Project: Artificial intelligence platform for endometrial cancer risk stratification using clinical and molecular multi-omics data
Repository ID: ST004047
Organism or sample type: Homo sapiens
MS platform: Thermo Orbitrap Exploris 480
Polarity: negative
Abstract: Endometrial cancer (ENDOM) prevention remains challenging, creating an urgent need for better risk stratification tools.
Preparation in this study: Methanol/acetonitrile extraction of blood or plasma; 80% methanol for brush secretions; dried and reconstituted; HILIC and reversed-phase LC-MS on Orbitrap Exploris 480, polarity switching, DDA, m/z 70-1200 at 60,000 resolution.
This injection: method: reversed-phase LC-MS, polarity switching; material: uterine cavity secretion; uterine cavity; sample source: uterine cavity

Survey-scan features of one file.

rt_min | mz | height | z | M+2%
8.45 | 305.249 | 1.5e6 | - | -
8.45 | 180.860 | 1.4e6 | - | -
8.45 | 217.072 | 1.1e6 | - | -
8.45 | 177.860 | 1.0e6 | - | -
8.45 | 207.878 | 9.8e5 | - | -
8.45 | 285.135 | 8.5e5 | - | -
8.45 | 200.859 | 8.0e5 | - | -
8.45 | 201.880 | 6.9e5 | - | -
8.45 | 205.878 | 6.5e5 | - | -
8.45 | 578.391 | 6.2e5 | - | -
8.45 | 179.860 | 6.1e5 | - | -
8.45 | 239.868 | 4.7e5 | - | -
8.46 | 727.484 | 3.5e6 | 1 | -
8.46 | 828.575 | 2.4e6 | 1 | -
8.46 | 439.343 | 2.3e6 | 1 | -
8.46 | 845.562 | 2.3e6 | 1 | -
8.46 | 790.561 | 2.2e6 | - | -
8.46 | 273.186 | 1.2e6 | - | -
8.46 | 321.243 | 1.2e6 | - | -
8.46 | 210.849 | 9.4e5 | - | -
8.46 | 294.620 | 7.6e5 | - | -
8.46 | 176.859 | 7.5e5 | - | -
8.46 | 206.851 | 7.1e5 | - | -
8.46 | 204.879 | 6.9e5 | - | -
8.46 | 93.622 | 6.5e5 | - | -
8.46 | 821.554 | 6.4e5 | - | -
8.46 | 469.353 | 5.4e5 | - | -
8.46 | 345.243 | 4.6e5 | - | -
8.48 | 132.923 | 3.8e6 | - | -
8.48 | 1197.792 | 2.7e6 | 1 | -
8.48 | 716.523 | 1.4e6 | - | -
8.48 | 212.850 | 1.3e6 | - | -
8.48 | 792.529 | 9.6e5 | - | -
8.48 | 511.341 | 9.3e5 | - | -
8.48 | 462.290 | 8.7e5 | - | -
8.48 | 381.263 | 7.5e5 | - | -
8.48 | 451.307 | 5.7e5 | - | -
8.48 | 395.244 | 5.3e5 | - | -
8.48 | 794.530 | 4.8e5 | 1 | -
8.49 | 339.254 | 4.1e6 | 1 | -
8.49 | 683.458 | 3.8e6 | 1 | -
8.49 | 473.129 | 2.5e6 | - | -
8.49 | 351.254 | 1.9e6 | 1 | -
8.49 | 982.747 | 1.7e6 | 1 | -
8.49 | 135.895 | 1.1e6 | - | -
8.49 | 178.859 | 1.1e6 | - | -
8.49 | 431.317 | 8.3e5 | - | -
8.49 | 365.233 | 5.6e5 | - | -
8.49 | 158.980 | 4.7e5 | - | -
8.50 | 337.133 | 4.2e6 | 1 | -
8.50 | 136.892 | 3.3e6 | - | -
8.50 | 267.158 | 2.6e6 | - | -
8.50 | 956.732 | 2.6e6 | 1 | 26
8.50 | 284.148 | 2.4e6 | - | -
8.50 | 1153.767 | 2.4e6 | 1 | 20
8.50 | 421.330 | 2.1e6 | - | -
8.50 | 720.518 | 1.1e6 | - | -
8.50 | 947.611 | 1.0e6 | - | -
8.50 | 507.369 | 9.4e5 | - | -
8.50 | 182.862 | 7.4e5 | - | -
8.50 | 537.339 | 6.9e5 | - | -
8.50 | 329.191 | 6.7e5 | - | -
8.50 | 220.147 | 5.7e5 | - | -
8.50 | 248.080 | 5.2e5 | - | -
8.50 | 438.331 | 5.1e5 | - | -
8.50 | 787.534 | 4.4e5 | - | -
8.51 | 530.302 | 4.1e6 | 1 | 33
8.51 | 224.069 | 1.9e6 | - | -
8.51 | 495.273 | 1.8e6 | 1 | -
8.51 | 435.312 | 1.7e6 | - | -
8.51 | 77.168 | 1.1e6 | - | -
8.51 | 792.570 | 7.4e5 | - | -
8.51 | 194.883 | 7.1e5 | - | -
8.51 | 610.407 | 7.0e5 | - | -
8.51 | 161.894 | 6.4e5 | - | -
8.51 | 654.307 | 5.9e5 | - | -
8.51 | 133.014 | 5.7e5 | - | -
8.51 | 375.254 | 5.4e5 | - | -
8.51 | 165.019 | 5.3e5 | - | -
8.51 | 141.003 | 4.5e5 | - | -
8.52 | 639.432 | 3.9e6 | 1 | -
8.52 | 409.236 | 9.0e5 | - | -
8.52 | 311.259 | 6.2e5 | - | -
8.52 | 616.362 | 5.9e5 | - | -
8.52 | 435.252 | 5.6e5 | - | -
8.52 | 242.080 | 4.9e5 | - | -
8.52 | 214.846 | 4.8e5 | - | -
8.52 | 253.160 | 4.7e5 | - | -
8.53 | 518.967 | 4.7e6 | 1 | -
8.53 | 115.077 | 4.6e6 | - | -
8.53 | 243.196 | 3.8e6 | 1 | -
8.53 | 1109.740 | 3.8e6 | 1 | -
8.53 | 636.350 | 1.6e6 | 1 | -
8.53 | 562.956 | 1.2e6 | - | -
8.53 | 1112.713 | 9.6e5 | 1 | -
8.53 | 307.158 | 8.1e5 | - | -
8.53 | 214.852 | 5.6e5 | - | -
8.53 | 1095.724 | 5.5e5 | - | -
8.54 | 505.353 | 1.8e6 | - | -
8.54 | 630.377 | 1.5e6 | - | -
8.54 | 383.328 | 1.4e6 | 1 | -
8.55 | 132.923 | 3.4e6 | - | -
8.55 | 1068.686 | 1.2e6 | 1 | -
8.55 | 543.296 | 1.2e6 | - | -
8.55 | 209.850 | 8.5e5 | - | -
8.55 | 309.153 | 6.1e5 | - | -
8.56 | 295.228 | 4.6e6 | 1 | -
8.56 | 844.598 | 2.6e6 | - | -
8.56 | 293.189 | 1.6e6 | - | -
8.56 | 422.267 | 1.2e6 | - | -
8.56 | 225.060 | 6.8e5 | - | -
8.56 | 88.988 | 6.4e5 | - | -
8.56 | 327.254 | 5.8e5 | - | -
8.56 | 331.189 | 5.5e5 | - | -
8.56 | 202.940 | 5.0e5 | - | -
8.57 | 165.041 | 1.8e6 | - | -
8.57 | 225.025 | 1.3e6 | - | -
8.57 | 556.318 | 1.1e6 | - | -
8.57 | 1007.673 | 1.1e6 | 1 | -
8.57 | 760.480 | 9.9e5 | - | -
8.59 | 786.493 | 3.3e6 | 1 | -
8.59 | 224.027 | 1.5e6 | - | -
8.59 | 319.228 | 1.5e6 | - | -
8.59 | 1024.657 | 1.3e6 | 1 | -
8.59 | 417.172 | 1.2e6 | - | -
8.59 | 444.191 | 9.7e5 | - | -
8.59 | 185.118 | 8.8e5 | - | -
8.59 | 240.059 | 8.3e5 | - | -
8.59 | 436.283 | 8.2e5 | - | -
8.59 | 1048.725 | 5.6e5 | - | -
8.59 | 347.151 | 5.6e5 | - | -
8.60 | 566.346 | 4.4e6 | 1 | -
8.60 | 973.625 | 3.4e6 | 1 | -
8.60 | 350.125 | 2.3e6 | - | -
8.60 | 271.228 | 2.2e6 | - | -
8.60 | 534.281 | 1.3e6 | - | -
8.60 | 616.386 | 9.9e5 | - | -
8.60 | 552.204 | 9.1e5 | - | -
8.60 | 999.642 | 7.8e5 | - | -
8.60 | 205.196 | 7.5e5 | - | -
8.60 | 417.338 | 6.8e5 | - | -
8.60 | 523.364 | 4.9e5 | - | -
8.60 | 211.850 | 4.7e5 | - | -
8.60 | 281.239 | 4.6e5 | - | -
8.60 | 776.556 | 4.5e5 | - | -
8.61 | 275.202 | 3.3e6 | 1 | -
8.61 | 299.202 | 3.1e6 | - | -
8.61 | 345.243 | 1.6e6 | - | -
8.61 | 331.264 | 1.3e6 | - | -
8.61 | 321.280 | 7.2e5 | - | -
8.61 | 192.883 | 4.8e5 | - | -
8.61 | 255.224 | 4.5e5 | - | -
8.62 | 269.212 | 4.2e6 | - | -
8.62 | 233.191 | 2.3e6 | 1 | -
8.62 | 963.647 | 1.6e6 | 1 | -
8.62 | 980.630 | 1.5e6 | 1 | -
8.62 | 953.617 | 1.3e6 | 1 | 44
8.62 | 551.397 | 8.8e5 | - | -
8.62 | 456.276 | 7.2e5 | - | -
8.62 | 459.311 | 5.3e5 | - | -
8.62 | 108.630 | 5.3e5 | - | -
8.62 | 350.292 | 5.1e5 | - | -
8.63 | 409.344 | 5.0e5 | - | -
8.63 | 82.617 | 5.0e5 | - | -
8.64 | 481.353 | 3.1e6 | 1 | -
8.64 | 319.264 | 2.5e6 | 1 | -
8.64 | 919.620 | 1.8e6 | - | -
8.64 | 936.605 | 1.8e6 | 1 | -
8.64 | 909.592 | 1.6e6 | 1 | -
8.64 | 479.337 | 1.6e6 | - | -
8.64 | 82.505 | 1.2e6 | - | -
8.64 | 325.275 | 8.3e5 | - | -
8.64 | 241.181 | 7.3e5 | - | -
8.64 | 103.739 | 7.1e5 | - | -
8.64 | 1054.715 | 6.0e5 | - | -
8.64 | 93.622 | 5.5e5 | - | -
8.64 | 179.860 | 5.5e5 | - | -
8.64 | 134.047 | 4.4e5 | - | -
8.65 | 389.270 | 2.1e6 | 1 | -
8.65 | 486.299 | 1.0e6 | - | -
8.65 | 544.306 | 7.1e5 | 1 | -
8.66 | 506.289 | 2.2e6 | - | -
8.66 | 655.422 | 2.0e6 | 1 | -
8.66 | 311.223 | 1.0e6 | - | -
8.67 | 865.566 | 1.9e6 | - | -
8.67 | 875.594 | 1.9e6 | 1 | -
8.67 | 892.578 | 1.8e6 | 1 | -
8.67 | 560.297 | 1.5e6 | - | -
8.67 | 563.271 | 1.5e6 | 1 | -
8.67 | 578.219 | 1.4e6 | - | -
8.67 | 263.202 | 9.9e5 | - | -
8.67 | 98.847 | 7.5e5 | - | -
8.67 | 757.502 | 5.0e5 | - | -
8.67 | 237.186 | 4.8e5 | - | -
8.69 | 606.377 | 3.4e6 | 1 | -
8.69 | 532.340 | 3.2e6 | 1 | -
8.69 | 461.327 | 2.2e6 | 1 | -
8.69 | 537.416 | 1.3e6 | 1 | -
8.69 | 819.585 | 1.2e6 | - | -
8.69 | 323.259 | 6.9e5 | - | -
8.69 | 531.369 | 5.3e5 | - | -
8.69 | 441.322 | 5.2e5 | - | -
8.69 | 546.281 | 4.8e5 | - | -
8.69 | 279.614 | 4.8e5 | - | -
8.69 | 196.038 | 4.5e5 | - | -
8.70 | 463.237 | 2.0e6 | 1 | -
8.70 | 367.333 | 9.7e5 | - | -
8.70 | 432.275 | 7.8e5 | - | -
8.71 | 90.732 | 3.2e6 | - | -
8.71 | 831.568 | 2.1e6 | 1 | -
8.71 | 407.280 | 1.9e6 | - | -
8.71 | 848.553 | 1.7e6 | - | -
8.71 | 93.955 | 1.1e6 | - | -
8.71 | 822.544 | 1.0e6 | 1 | -
8.71 | 524.336 | 7.4e5 | - | -
8.71 | 467.214 | 5.9e5 | - | -
8.71 | 82.617 | 5.8e5 | - | -
8.71 | 795.532 | 5.6e5 | - | -
8.71 | 982.746 | 5.2e5 | - | -
8.71 | 94.066 | 4.6e5 | - | -
8.72 | 325.217 | 1.8e6 | - | -
8.72 | 541.326 | 7.3e5 | - | -
8.72 | 898.579 | 6.9e5 | - | -
8.73 | 89.024 | 3.6e6 | - | -
8.73 | 745.549 | 9.4e5 | - | -
8.73 | 826.559 | 5.2e5 | 1 | -
8.73 | 403.264 | 4.4e5 | - | -
8.74 | 787.540 | 2.7e6 | 1 | 14
8.74 | 777.514 | 2.1e6 | 1 | 50
8.74 | 321.243 | 2.1e6 | - | -
8.74 | 305.197 | 1.8e6 | 1 | -
8.74 | 90.843 | 1.5e6 | - | -
8.74 | 457.353 | 1.4e6 | 1 | -
8.74 | 89.063 | 1.1e6 | - | -
8.74 | 804.524 | 8.3e5 | - | -
8.74 | 89.174 | 8.0e5 | - | -
8.74 | 487.342 | 7.5e5 | - | -
8.74 | 353.342 | 4.3e5 | - | -
8.75 | 413.306 | 2.2e6 | 1 | -
8.75 | 543.342 | 1.1e6 | - | -
8.75 | 589.447 | 6.4e5 | - | -
8.75 | 408.275 | 5.6e5 | - | -
8.75 | 664.312 | 5.3e5 | - | -
8.76 | 90.732 | 3.1e6 | - | -
8.76 | 494.325 | 2.7e6 | 1 | -
8.76 | 353.270 | 1.7e6 | 1 | -
8.76 | 377.270 | 1.4e6 | 1 | -
8.76 | 269.249 | 8.0e5 | - | -
8.76 | 526.353 | 6.0e5 | - | -
8.76 | 307.264 | 5.1e5 | - | -
8.77 | 275.202 | 3.4e6 | 1 | -
8.77 | 341.270 | 2.1e6 | 1 | -
8.77 | 733.488 | 2.1e6 | 1 | 39
8.77 | 447.312 | 1.2e6 | 1 | -
8.77 | 231.212 | 1.2e6 | - | -
8.77 | 490.330 | 1.0e6 | 1 | -
8.77 | 84.171 | 9.8e5 | - | -
8.77 | 760.506 | 6.5e5 | - | -
8.77 | 970.747 | 6.2e5 | - | -
8.78 | 126.905 | 2.7e6 | - | -
8.78 | 295.228 | 2.4e6 | 1 | -
8.78 | 564.367 | 9.3e5 | - | -
8.78 | 498.354 | 5.4e5 | - | -
8.78 | 590.249 | 5.0e5 | - | -
8.80 | 481.236 | 4.4e6 | 1 | -
8.80 | 319.228 | 1.4e6 | - | -
8.80 | 1058.777 | 1.3e6 | 1 | -
8.80 | 257.227 | 1.3e6 | - | -
8.80 | 662.411 | 9.4e5 | 2 | -
8.80 | 366.264 | 6.8e5 | - | -
8.80 | 1041.191 | 6.4e5 | 2 | -
8.80 | 82.617 | 5.7e5 | - | -
8.80 | 421.368 | 4.5e5 | - | -
8.80 | 597.423 | 4.4e5 | - | -
8.80 | 625.469 | 4.3e5 | - | -
8.81 | 744.546 | 3.8e6 | - | -
8.81 | 257.212 | 3.0e6 | 1 | -
8.81 | 699.490 | 1.8e6 | 1 | -
8.81 | 449.327 | 1.7e6 | - | -
8.81 | 79.279 | 7.8e5 | - | -
8.81 | 691.460 | 6.3e5 | - | -
8.81 | 552.367 | 5.1e5 | - | -
8.81 | 187.098 | 4.6e5 | - | -
8.82 | 492.346 | 4.7e6 | 1 | -
8.82 | 566.383 | 4.5e6 | 1 | -
8.82 | 1193.843 | 3.0e6 | 1 | 25
8.82 | 314.216 | 2.7e6 | 1 | -
8.82 | 233.191 | 2.2e6 | 1 | -
8.82 | 536.208 | 2.2e6 | 1 | -
8.82 | 689.460 | 1.9e6 | - | -
8.82 | 367.285 | 9.3e5 | - | -
8.82 | 518.286 | 8.6e5 | - | -
8.82 | 521.261 | 8.5e5 | - | -
8.82 | 527.395 | 7.4e5 | - | -
8.82 | 334.206 | 6.2e5 | - | -
8.82 | 1066.736 | 5.3e5 | - | -
8.82 | 196.038 | 4.4e5 | - | -
8.83 | 544.305 | 1.5e6 | 1 | -
8.83 | 204.940 | 7.0e5 | - | -
8.83 | 336.254 | 6.0e5 | - | -
8.83 | 465.286 | 5.1e5 | - | -
8.83 | 375.230 | 4.4e5 | - | -
8.84 | 321.243 | 2.0e6 | - | -
8.84 | 425.327 | 1.6e6 | 1 | -
8.84 | 493.299 | 4.3e5 | - | -
8.85 | 485.385 | 1.8e6 | 1 | -
8.85 | 645.434 | 1.3e6 | - | -
8.85 | 640.311 | 1.2e6 | 1 | -
8.85 | 1172.880 | 1.1e6 | 1 | -
8.85 | 655.463 | 9.4e5 | - | -
8.85 | 397.308 | 8.6e5 | - | -
8.85 | 240.197 | 7.6e5 | - | -
8.85 | 322.247 | 7.6e5 | - | -
8.85 | 413.327 | 4.6e5 | - | -
8.86 | 101.934 | 4.0e6 | - | -
8.86 | 455.338 | 1.7e6 | 1 | -
8.86 | 323.169 | 8.8e5 | - | -
8.86 | 451.306 | 5.9e5 | - | -
8.86 | 508.372 | 5.3e5 | - | -
8.86 | 459.310 | 5.1e5 | - | -
8.87 | 417.301 | 4.3e6 | 1 | -
8.87 | 1034.779 | 3.4e6 | 1 | 24
8.87 | 279.163 | 2.3e6 | - | -
8.87 | 409.296 | 1.6e6 | 1 | -
8.87 | 421.292 | 1.4e6 | - | -
8.87 | 315.254 | 1.2e6 | - | -
8.87 | 183.012 | 1.2e6 | - | -
8.87 | 359.220 | 1.0e6 | - | -
8.87 | 562.224 | 8.9e5 | - | -
8.87 | 607.457 | 7.8e5 | - | -
8.87 | 530.326 | 7.7e5 | - | -
8.87 | 394.273 | 6.3e5 | - | -
8.87 | 611.437 | 5.8e5 | - | -
8.87 | 118.927 | 5.7e5 | - | -
8.88 | 457.353 | 4.4e6 | 1 | -
8.88 | 275.168 | 3.4e6 | 1 | -
8.88 | 1068.730 | 1.9e6 | 1 | 30
8.88 | 793.533 | 1.5e6 | - | -
8.88 | 345.280 | 1.3e6 | - | -
8.88 | 171.103 | 1.3e6 | - | -
8.88 | 617.357 | 1.1e6 | - | -
8.88 | 650.411 | 9.7e5 | 2 | -
8.88 | 553.410 | 6.0e5 | - | -
8.88 | 381.196 | 5.7e5 | - | -
8.88 | 519.369 | 5.3e5 | - | -
8.88 | 917.539 | 5.0e5 | - | -
8.88 | 566.249 | 4.8e5 | - | -
8.88 | 379.358 | 4.7e5 | - | -
8.88 | 494.252 | 4.4e5 | - | -
8.89 | 491.374 | 4.3e6 | 1 | -
8.89 | 347.259 | 2.8e6 | - | -
8.89 | 552.273 | 1.9e6 | 1 | -
8.89 | 573.331 | 1.8e6 | 1 | -
8.89 | 328.231 | 1.8e6 | - | -
8.89 | 601.409 | 1.0e6 | - | -
8.89 | 379.285 | 9.9e5 | - | -
8.89 | 492.310 | 8.4e5 | - | -
8.89 | 1029.191 | 5.1e5 | 2 | -
8.91 | 464.316 | 4.2e6 | 1 | -
8.91 | 441.358 | 4.0e6 | 1 | -
8.91 | 434.237 | 1.8e6 | - | -
8.91 | 325.275 | 9.1e5 | - | -
8.91 | 664.064 | 6.4e5 | - | -
8.91 | 559.473 | 6.2e5 | - | -
8.91 | 476.278 | 5.4e5 | - | -
8.91 | 804.610 | 5.4e5 | - | -
8.91 | 74.007 | 4.8e5 | - | -
8.91 | 165.019 | 4.3e5 | - | -
8.92 | 489.358 | 4.7e6 | 1 | -
8.92 | 529.305 | 3.1e6 | - | -
8.92 | 468.377 | 5.5e5 | - | -
8.92 | 178.888 | 5.3e5 | - | -
8.92 | 396.146 | 5.1e5 | - | -
8.93 | 581.426 | 2.8e6 | - | -
8.93 | 289.217 | 9.2e5 | - | -
8.93 | 616.311 | 8.1e5 | - | -
8.93 | 557.383 | 5.8e5 | - | -
8.93 | 403.285 | 5.0e5 | - | -
8.93 | 440.346 | 4.7e5 | - | -
8.94 | 241.217 | 3.3e6 | 1 | -
8.94 | 536.403 | 1.2e6 | - | -
8.94 | 255.197 | 1.1e6 | - | -
8.94 | 383.291 | 9.5e5 | - | -
8.94 | 315.233 | 8.0e5 | - | -
8.94 | 293.212 | 7.8e5 | - | -
8.94 | 462.330 | 5.3e5 | - | -
8.95 | 488.315 | 4.5e6 | 1 | -
8.95 | 645.304 | 3.3e6 | 1 | -
8.95 | 409.236 | 3.1e6 | - | -
8.95 | 229.196 | 2.0e6 | - | -
8.95 | 412.210 | 1.6e6 | - | -
8.95 | 299.259 | 1.4e6 | - | -
8.95 | 1110.807 | 1.4e6 | 1 | -
8.95 | 794.530 | 1.3e6 | - | -
8.95 | 515.374 | 1.2e6 | - | -
8.95 | 207.878 | 1.0e6 | - | -
8.95 | 255.212 | 8.8e5 | - | -
8.95 | 483.252 | 8.6e5 | - | -
8.95 | 114.934 | 8.4e5 | - | -
8.95 | 205.878 | 7.1e5 | - | -
